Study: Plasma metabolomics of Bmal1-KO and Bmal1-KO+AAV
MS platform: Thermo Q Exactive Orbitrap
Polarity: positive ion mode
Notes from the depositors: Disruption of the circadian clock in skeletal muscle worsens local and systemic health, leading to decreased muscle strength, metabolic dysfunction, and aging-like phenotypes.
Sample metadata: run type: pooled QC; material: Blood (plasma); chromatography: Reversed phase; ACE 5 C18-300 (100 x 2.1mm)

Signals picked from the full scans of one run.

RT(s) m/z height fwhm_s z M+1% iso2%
14 199.095 2.1e4 28 - - -
15 87.081 4.5e4 32 - - -
15 181.085 4.3e4 30 - - -
15 185.116 4.0e4 32 - - -
15 200.972 1.8e5 36 - - -
15 115.039 5.1e4 30 - - -
15 97.101 4.8e4 35 - - -
15 100.039 3.5e4 23 - - -
15 184.961 2.9e4 34 - - -
15 193.120 2.6e4 29 - - -
15 163.111 1.7e5 31 - - -
15 237.184 4.7e4 30 - - -
16 117.091 1.4e5 32 - - -
16 109.065 5.6e4 36 - - -
16 93.037 5.2e4 19 - - -
16 201.972 2.2e4 29 - - -
16 239.088 9.1e4 33 - - -
16 105.034 6.4e4 35 - - -
16 101.096 3.5e4 31 - - -
16 225.148 2.7e4 31 - - -
17 153.955 8.4e4 23 - - -
17 329.004 4.9e4 36 - - -
17 155.069 4.3e4 28 - - -
17 181.950 3.8e4 22 - - -
17 195.101 3.6e4 31 - - -
17 199.205 2.5e4 28 - - -
17 136.953 2.2e4 11 - - -
17 177.090 2.1e4 26 - - -
17 162.967 2.2e5 29 - - -
17 163.964 1.6e5 27 - - -
17 236.938 6.3e4 30 - - -
17 131.106 5.6e4 29 - - -
17 161.096 4.6e4 36 - - -
17 191.104 3.0e4 28 - - -
17 185.189 2.9e4 30 - - -
17 165.962 2.3e4 28 - - -
17 130.016 7.1e4 24 - - -
17 158.040 3.8e4 28 - - -
19 520.138 3.0e4 29 - - -
19 257.146 2.6e4 28 - - -
19 213.148 2.6e4 29 - - -
19 135.945 1.7e5 30 - - -
19 446.119 3.1e4 29 - - -
19 107.950 7.3e4 33 - - -
20 235.205 2.8e4 36 - - -
20 218.110 2.5e4 32 - - -
21 223.063 7.1e4 33 - - -
22 133.101 2.1e4 32 - - -
23 108.053 2.6e4 29 - - -
23 521.136 2.1e4 29 - - -
23 125.960 3.8e4 21 - - -
23 141.071 3.3e4 29 - - -
27 327.007 3.8e4 36 - - -
27 204.966 5.7e4 30 - - -
27 213.922 4.2e4 24 - - -
27 167.977 2.1e4 28 - - -
29 98.984 4.1e4 31 - - -
29 231.932 3.2e4 22 - - -
30 392.286 4.5e4 36 1 20 -
33 254.948 5.0e4 30 - - -
33 83.022 1.3e5 25 - - -
34 313.142 2.2e4 31 - - -
34 167.033 2.1e4 29 - - -
34 234.951 9.9e4 3 - - -
34 119.090 8.0e4 36 - - -
34 166.029 2.2e4 2 - - -
35 165.033 4.6e4 3 - - -
35 436.341 4.2e4 5 - - -
35 147.023 4.1e4 3 - - -
35 137.039 3.4e4 2 - - -
35 199.029 3.2e4 2 - - -
35 199.000 2.1e4 3 - - -
35 138.963 2.1e4 1 - - -
35 207.985 1.5e5 3 - - -
35 250.955 1.3e5 2 - - -
35 181.010 8.3e4 3 - - -
35 179.990 8.0e4 3 - - -
35 194.966 7.6e4 2 - - -
35 121.008 7.2e4 3 - - -
35 202.979 6.7e4 3 - - -
35 251.913 5.9e4 3 - - -
35 134.003 4.3e4 2 - - -
35 159.963 3.8e4 4 - - -
35 162.981 3.7e4 2 - - -
35 139.018 3.3e4 4 - - -
35 279.908 3.2e4 2 - - -
35 252.961 2.8e4 3 - - -
35 162.034 2.7e4 2 - - -
35 119.081 2.7e4 8 - - -
35 356.939 2.6e4 1 - - -
35 161.050 2.5e4 2 - - -
35 156.974 1.4e5 3 - - -
35 88.981 1.2e5 3 - - -
35 179.013 1.0e5 3 - - -
35 106.008 9.2e4 3 - - -
35 172.018 9.0e4 3 - - -
35 212.964 8.6e4 3 - - -
35 144.023 6.7e4 3 - - -
35 272.942 5.7e4 2 - - -
35 209.005 5.6e4 2 - - -
35 149.014 5.4e4 3 - - -
35 204.026 4.6e4 3 - - -
35 223.919 4.6e4 2 - - -
35 149.002 4.6e4 3 - - -
35 139.029 4.3e4 2 - - -
35 235.075 3.8e4 2 - - -
35 185.968 3.6e4 2 - - -
35 171.026 3.3e4 2 - - -
35 171.034 3.2e4 2 - - -
35 300.937 3.2e4 2 - - -
35 217.158 3.1e4 2 - - -
35 181.050 3.0e4 3 - - -
35 134.039 2.9e4 3 - - -
35 194.042 2.9e4 2 - - -
35 163.018 2.9e4 2 - - -
35 189.006 2.4e4 1 - - -
35 72.987 2.3e4 2 - - -
35 201.992 2.3e4 1 - - -
35 90.055 2.2e4 31 - - -
35 116.976 1.2e5 3 - - -
35 193.028 7.1e4 3 - - -
35 225.995 7.0e4 3 - - -
35 138.034 4.5e4 3 - - -
35 124.019 3.8e4 3 - - -
35 328.944 3.6e4 2 - - -
35 131.005 3.4e4 2 - - -
35 177.033 3.1e4 2 - - -
35 159.000 3.0e4 2 - - -
35 167.024 2.5e4 2 - - -
36 246.052 4.8e4 3 - - -
36 121.020 2.6e4 2 - - -
36 274.047 6.3e4 3 - - -
36 97.029 1.8e5 33 - - -
36 208.954 8.7e4 3 - - -
36 519.138 6.7e4 34 - - -
37 81.015 1.2e5 3 - - -
37 83.038 8.1e4 1 - - -
37 90.020 7.8e4 3 - - -
37 101.991 3.6e4 2 - - -
37 196.961 9.9e4 3 - - -
37 174.024 8.6e4 3 - - -
37 97.534 7.0e4 2 - - -
37 231.970 5.8e4 2 - - -
37 190.944 5.0e4 2 - - -
37 248.900 4.9e4 2 - - -
37 173.929 4.2e4 2 - - -
37 147.989 3.6e4 3 - - -
37 79.520 2.1e5 3 - - -
37 102.034 1.9e5 3 - - -
37 107.978 1.8e5 2 - - -
37 156.014 1.7e5 3 1 19 -
37 224.956 1.3e5 2 - - -
37 88.525 1.3e5 3 - - -
37 129.979 1.1e5 2 - - -
37 151.949 8.3e4 2 - - -
37 247.943 8.1e4 2 - - -
37 70.515 7.6e4 2 - - -
37 220.928 6.6e4 2 - - -
37 160.972 6.0e4 3 - - -
37 167.963 5.7e4 2 - - -
37 111.039 5.6e4 3 - - -
37 88.991 5.1e4 2 - - -
37 87.465 4.9e4 2 - - -
37 153.014 4.9e4 3 - - -
37 190.002 3.8e4 3 - - -
37 230.889 3.7e4 1 - - -
37 262.164 3.6e4 2 - - -
37 166.986 3.5e4 1 - - -
37 82.023 3.5e4 2 - - -
37 102.491 3.2e4 2 - - -
37 110.477 2.6e4 2 - - -
37 215.993 2.3e4 1 - - -
37 110.480 1.8e5 2 - - -
37 192.939 1.7e5 2 - - -
37 178.901 1.6e5 2 - - -
37 290.882 1.6e5 2 - - -
37 152.906 1.4e5 2 - - -
37 157.974 1.3e5 4 - - -
37 115.981 1.3e5 3 - - -
37 114.497 1.3e5 2 - - -
37 83.536 1.3e5 2 - - -
37 222.929 1.2e5 2 - - -
37 132.902 1.2e5 2 - - -
37 111.995 1.2e5 3 - - -
37 96.470 1.1e5 2 - - -
37 93.984 1.1e5 2 - - -
37 135.994 9.0e4 4 - - -
37 129.492 8.8e4 2 - - -
37 91.025 8.3e4 2 - - -
37 114.988 7.8e4 3 - - -
37 217.989 7.4e4 2 - - -
37 228.907 7.3e4 2 - - -
37 100.932 6.7e4 3 - - -
37 238.945 6.4e4 1 - - -
37 216.967 6.4e4 2 - - -
37 100.030 6.3e4 2 - - -
37 214.917 6.3e4 1 - - -
37 82.014 6.2e4 2 - - -
37 130.993 5.9e4 2 - - -
37 228.960 5.7e4 2 - - -
37 86.026 5.4e4 2 - - -
37 232.927 5.3e4 1 - - -
37 146.019 5.2e4 2 - - -
37 192.977 5.1e4 2 - - -
37 312.859 5.0e4 1 - - -
37 80.016 4.8e4 2 - - -
37 205.971 4.7e4 1 - - -
37 297.081 4.5e4 31 - - -
37 73.532 4.1e4 1 - - -
37 123.014 4.1e4 3 - - -
37 88.953 4.0e4 1 - - -
37 209.980 3.8e4 2 - - -
37 271.916 3.7e4 2 - - -
37 146.996 3.6e4 3 - - -
37 206.022 3.3e4 3 - - -
37 282.827 3.1e4 2 - - -
37 89.022 3.0e4 3 - - -
37 169.960 2.8e4 3 - - -
37 111.968 2.6e4 3 - - -
37 146.029 2.2e5 3 - - -
37 199.996 2.2e5 3 - - -
37 100.033 1.9e5 3 - - -
37 132.998 1.8e5 2 - - -
37 153.908 1.8e5 2 - - -
37 138.497 1.8e5 2 - - -
37 200.912 1.7e5 2 - - -
37 88.465 1.6e5 2 - - -
37 173.030 1.5e5 2 - - -
37 136.494 1.3e5 4 - - -
37 125.486 1.2e5 4 - - -
37 151.907 1.1e5 2 - - -
37 115.481 1.1e5 2 - - -
37 148.502 1.1e5 3 - - -
37 221.928 9.5e4 2 - - -
37 139.999 9.4e4 2 - - -
37 158.970 9.0e4 3 - - -
37 137.496 8.8e4 3 - - -
37 77.958 8.8e4 2 - - -
37 105.476 8.0e4 3 - - -
37 153.948 7.6e4 2 - - -
37 186.964 7.6e4 3 - - -
37 288.927 7.1e4 2 - - -
37 164.029 6.4e4 2 - - -
37 135.117 5.7e4 35 - - -
37 72.010 5.4e4 1 - - -
37 194.973 5.3e4 2 - - -
37 241.939 4.8e4 2 - - -
37 318.876 4.7e4 1 - - -
37 167.029 4.6e4 3 - - -
37 125.019 4.2e4 1 - - -
37 95.031 3.8e4 2 - - -
37 328.831 2.1e4 2 - - -
38 92.523 1.8e5 2 - - -
38 249.938 1.2e5 2 - - -
38 114.981 9.4e4 3 - - -
38 135.494 8.3e4 3 - - -
38 134.997 8.1e4 2 - - -
38 142.958 6.9e4 1 - - -
38 178.009 6.1e4 2 - - -
38 190.979 5.3e4 2 - - -
38 100.024 5.2e4 3 - - -
38 79.517 5.1e4 3 - - -
38 106.539 5.0e4 2 - - -
38 91.524 4.7e4 2 - - -
38 88.521 4.5e4 2 - - -
38 169.045 4.5e4 2 - - -
38 140.029 4.4e4 3 - - -
38 141.025 4.3e4 2 - - -
38 96.531 4.1e4 3 - - -
38 139.034 4.1e4 2 - - -
38 161.011 4.1e4 4 - - -
38 251.976 4.0e4 1 - - -
38 123.503 3.7e4 2 - - -
38 199.913 3.6e4 1 - - -
38 149.044 3.4e4 6 - - -
38 216.950 2.9e4 1 - - -
38 198.957 1.6e5 2 - - -
38 101.528 1.0e5 3 - - -
38 162.007 7.1e4 3 - - -
38 86.963 6.5e4 2 - - -
38 83.038 5.4e4 1 - - -
38 141.013 4.7e4 3 - - -
38 262.887 4.6e4 2 - - -
38 242.934 4.6e4 2 - - -
38 121.035 3.5e4 1 - - -
38 87.526 3.2e4 3 - - -
38 80.020 2.9e4 2 - - -
38 219.927 2.8e4 2 - - -
38 107.974 2.6e4 1 - - -
38 177.980 4.7e4 3 - - -
38 148.027 3.4e4 1 - - -
38 163.045 3.1e4 3 - - -
38 194.991 4.4e4 3 - - -
38 114.481 2.8e4 3 - - -
38 170.973 1.7e5 2 - - -
38 279.158 6.0e4 36 - - -
38 152.962 4.1e4 2 - - -
38 172.956 3.6e4 2 - - -
38 223.096 3.0e4 2 - - -
38 520.137 2.9e4 2 - - -
38 91.543 2.8e4 1 - - -
38 130.065 2.3e4 3 - - -
38 101.008 2.2e4 2 - - -
39 241.883 2.1e4 2 - - -
39 372.100 1.1e5 33 - - -
39 163.940 7.8e4 29 - - -
39 445.119 7.1e4 35 - - -
39 243.921 2.1e4 3 - - -
39 254.948 2.7e4 2 - - -
39 114.971 7.8e4 34 - - -
39 236.938 4.5e4 2 - - -
39 204.967 3.9e4 2 - - -
39 126.955 2.8e4 2 - - -
39 213.922 2.7e4 2 - - -
39 85.102 2.3e4 2 - - -
39 223.132 2.1e4 3 - - -
39 199.205 2.1e4 2 - - -
40 116.966 1.3e5 2 - - -
40 167.977 7.6e4 2 - - -
40 138.986 6.1e4 2 - - -
40 141.978 6.1e4 1 - - -
40 70.066 5.1e4 2 - - -
40 100.076 4.8e4 2 - - -
40 140.981 4.0e4 2 - - -
40 171.174 2.6e4 3 - - -
40 85.084 2.5e4 1 - - -
40 181.950 2.4e4 1 - - -
40 71.086 2.4e4 3 - - -
40 108.053 2.2e4 3 - - -
40 201.992 1.3e5 2 - - -
40 146.081 1.2e5 2 - - -
40 178.976 7.4e4 2 - - -
40 137.987 5.9e4 2 - - -
40 127.080 5.9e4 1 - - -
40 129.102 4.5e4 2 - - -
40 164.104 4.1e4 1 - - -
40 185.190 2.5e4 2 - - -
40 124.015 7.6e4 2 - - -
40 173.997 5.8e4 2 - - -
40 150.981 5.5e4 2 - - -
40 148.109 2.3e4 2 - - -
40 185.089 1.8e5 2 - - -
40 136.973 7.1e4 4 - - -
40 100.999 4.3e4 1 - - -
40 502.025 3.6e4 1 - - -
40 503.024 3.2e4 1 - - -
40 168.115 3.1e4 1 - - -
40 207.071 3.0e4 2 - - -
40 141.063 2.8e4 2 - - -
40 234.915 2.5e4 1 - - -
41 175.124 1.8e5 1 - - -
41 157.083 1.6e5 3 - - -
41 155.079 1.6e5 2 - - -
41 191.097 1.5e5 2 - - -
41 169.094 1.2e5 2 - - -
41 188.987 7.5e4 4 - - -
41 122.079 6.8e4 2 - - -
41 500.025 5.7e4 2 - - -
41 154.983 5.5e4 4 - - -
41 204.959 5.4e4 3 - - -
41 237.146 4.6e4 7 - - -
41 213.100 4.5e4 2 - - -
41 113.000 4.0e4 4 - - -
41 200.958 3.4e4 1 - - -
41 220.933 2.8e4 1 - - -
41 152.120 2.6e4 1 - - -
41 177.089 2.3e4 2 - - -
41 159.129 2.3e5 2 - - -
41 175.102 2.2e5 2 - - -
41 265.114 1.2e5 2 - - -
41 249.140 9.1e4 2 - - -
41 227.137 8.5e4 2 - - -
41 197.127 7.8e4 2 - - -
41 168.966 6.6e4 3 - - -
41 243.111 6.2e4 1 - - -
41 281.087 6.0e4 2 - - -
41 295.124 5.8e4 2 - - -
41 241.000 5.5e4 2 - - -
41 308.987 5.0e4 3 - - -
41 177.061 4.8e4 2 - - -
41 144.113 4.4e4 1 - - -
41 157.046 4.2e4 4 - - -
41 279.151 4.1e4 1 - - -
41 158.128 4.1e4 2 - - -
41 208.982 3.9e4 3 - - -
41 151.094 3.7e4 4 - - -
41 191.076 3.6e4 2 - - -
41 331.143 3.4e4 2 - - -
41 347.138 3.1e4 1 - - -
41 311.098 2.7e4 1 - - -
41 262.155 2.6e4 1 - - -
41 180.987 1.9e5 3 - - -
41 152.992 1.4e5 3 - - -
41 279.129 1.2e5 2 - - -
41 196.961 8.9e4 3 - - -
41 256.973 8.7e4 3 - - -
41 263.156 8.1e4 2 - - -
41 659.032 6.4e4 2 - - -
41 121.083 6.2e4 4 - - -
41 295.104 5.1e4 2 - - -
